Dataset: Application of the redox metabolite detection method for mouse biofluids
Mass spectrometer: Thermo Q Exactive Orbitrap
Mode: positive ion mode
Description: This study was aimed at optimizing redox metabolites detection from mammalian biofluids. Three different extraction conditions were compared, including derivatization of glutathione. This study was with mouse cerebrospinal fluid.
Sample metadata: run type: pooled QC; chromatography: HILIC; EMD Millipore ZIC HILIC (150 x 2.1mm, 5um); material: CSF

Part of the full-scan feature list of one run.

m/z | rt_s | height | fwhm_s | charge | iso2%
96.044 | 851 | 1.8e4 | 17 | - | -
159.065 | 851 | 1.8e4 | 12 | - | -
416.373 | 853 | 4.0e4 | 90 | - | -
570.457 | 853 | 2.5e4 | 75 | - | -
180.044 | 853 | 2.5e4 | 54 | - | -
137.096 | 853 | 2.3e4 | 48 | - | -
279.180 | 853 | 2.2e4 | 23 | - | -
147.110 | 853 | 1.8e4 | 12 | - | -
468.389 | 854 | 2.9e4 | 109 | - | -
277.179 | 854 | 2.4e4 | 53 | - | -
177.109 | 854 | 2.2e4 | 17 | - | -
99.055 | 854 | 2.1e4 | 41 | - | -
179.092 | 854 | 1.8e4 | 11 | - | -
465.376 | 856 | 4.1e4 | 20 | - | -
482.405 | 856 | 4.0e4 | 56 | - | -
759.220 | 856 | 3.6e4 | 130 | - | -
526.431 | 856 | 3.4e4 | 75 | - | -
350.326 | 856 | 3.2e4 | 96 | - | -
437.345 | 856 | 2.6e4 | 76 | - | -
142.098 | 856 | 2.5e4 | 24 | - | -
119.040 | 856 | 2.3e4 | 14 | - | -
234.134 | 856 | 2.2e4 | 25 | - | -
155.154 | 856 | 2.0e4 | 18 | - | -
832.238 | 856 | 1.9e4 | 23 | - | -
109.076 | 856 | 1.9e4 | 24 | - | -
550.217 | 856 | 1.9e4 | 18 | - | -
179.064 | 857 | 3.8e4 | 98 | - | -
215.164 | 857 | 2.6e4 | 205 | - | -
74.080 | 857 | 2.3e4 | 21 | - | -
205.017 | 857 | 2.3e4 | 30 | - | -
194.154 | 857 | 1.7e4 | 11 | - | -
177.039 | 859 | 8.9e4 | 9 | - | -
155.082 | 859 | 4.2e4 | 18 | - | -
104.107 | 859 | 4.1e4 | 46 | - | -
184.108 | 859 | 3.9e4 | 11 | - | -
167.082 | 859 | 3.4e4 | 65 | - | -
708.487 | 859 | 3.3e4 | 36 | - | -
415.211 | 859 | 2.9e4 | 156 | - | -
297.058 | 859 | 2.3e4 | 23 | - | -
157.097 | 859 | 2.3e4 | 26 | - | -
99.092 | 859 | 2.3e4 | 21 | - | -
300.201 | 859 | 2.2e4 | 33 | - | -
326.146 | 859 | 2.1e4 | 75 | - | -
137.046 | 859 | 2.1e4 | 18 | - | -
166.065 | 860 | 2.1e4 | 30 | - | -
136.076 | 860 | 2.0e4 | 26 | - | -
156.077 | 862 | 4.1e4 | 35 | - | -
154.134 | 862 | 3.7e4 | 33 | - | -
275.164 | 862 | 1.8e4 | 11 | - | -
245.113 | 863 | 1.1e5 | 17 | - | -
185.092 | 863 | 1.1e5 | 11 | - | -
144.066 | 863 | 1.1e5 | 12 | - | -
180.087 | 863 | 1.0e5 | 11 | - | -
208.118 | 863 | 8.2e4 | 9 | - | -
221.003 | 863 | 6.8e4 | 12 | - | -
129.066 | 863 | 4.7e4 | 18 | - | -
143.082 | 863 | 4.5e4 | 12 | - | -
111.055 | 863 | 4.4e4 | 41 | - | -
114.066 | 863 | 3.7e4 | 30 | - | -
198.112 | 863 | 3.7e4 | 289 | - | -
140.118 | 863 | 3.6e4 | 136 | - | -
137.071 | 863 | 3.1e4 | 50 | - | -
101.071 | 863 | 3.0e4 | 26 | - | -
73.076 | 863 | 2.8e4 | 35 | - | -
115.075 | 863 | 2.8e4 | 81 | - | -
141.066 | 863 | 2.7e4 | 33 | - | -
200.201 | 863 | 2.6e4 | 36 | - | -
153.102 | 863 | 2.6e4 | 41 | - | -
472.339 | 863 | 2.5e4 | 65 | - | -
512.415 | 863 | 2.5e4 | 42 | - | -
144.102 | 863 | 2.4e4 | 125 | - | -
312.228 | 863 | 2.3e4 | 12 | - | -
170.129 | 863 | 2.2e4 | 18 | - | -
170.093 | 863 | 2.1e4 | 15 | - | -
138.066 | 863 | 2.0e4 | 17 | - | -
74.094 | 865 | 5.0e4 | 9 | - | -
202.069 | 865 | 3.5e4 | 30 | - | -
124.076 | 865 | 2.1e4 | 36 | - | -
285.200 | 865 | 2.0e4 | 8 | - | -
154.098 | 865 | 2.0e4 | 28 | - | -
173.154 | 866 | 2.6e4 | 24 | - | -
212.164 | 866 | 2.4e4 | 75 | - | -
179.128 | 868 | 2.3e4 | 23 | - | -
266.914 | 869 | 1.9e4 | 15 | - | -
133.101 | 869 | 1.7e4 | 15 | - | -
139.018 | 871 | 1.1e5 | 17 | - | -
240.142 | 871 | 3.6e4 | 119 | - | -
685.202 | 871 | 3.2e4 | 171 | - | -
322.910 | 871 | 2.4e4 | 50 | - | -
144.175 | 871 | 2.3e4 | 39 | - | -
203.223 | 871 | 2.3e4 | 32 | - | -
234.149 | 871 | 2.1e4 | 51 | - | -
159.100 | 871 | 2.1e4 | 29 | - | -
172.141 | 871 | 1.9e4 | 21 | - | -
197.008 | 872 | 2.9e4 | 207 | - | -
235.154 | 872 | 2.9e4 | 112 | - | -
101.107 | 872 | 2.7e4 | 107 | - | -
312.167 | 872 | 2.4e4 | 15 | - | -
358.980 | 872 | 2.4e4 | 98 | - | -
289.273 | 872 | 2.3e4 | 24 | - | -
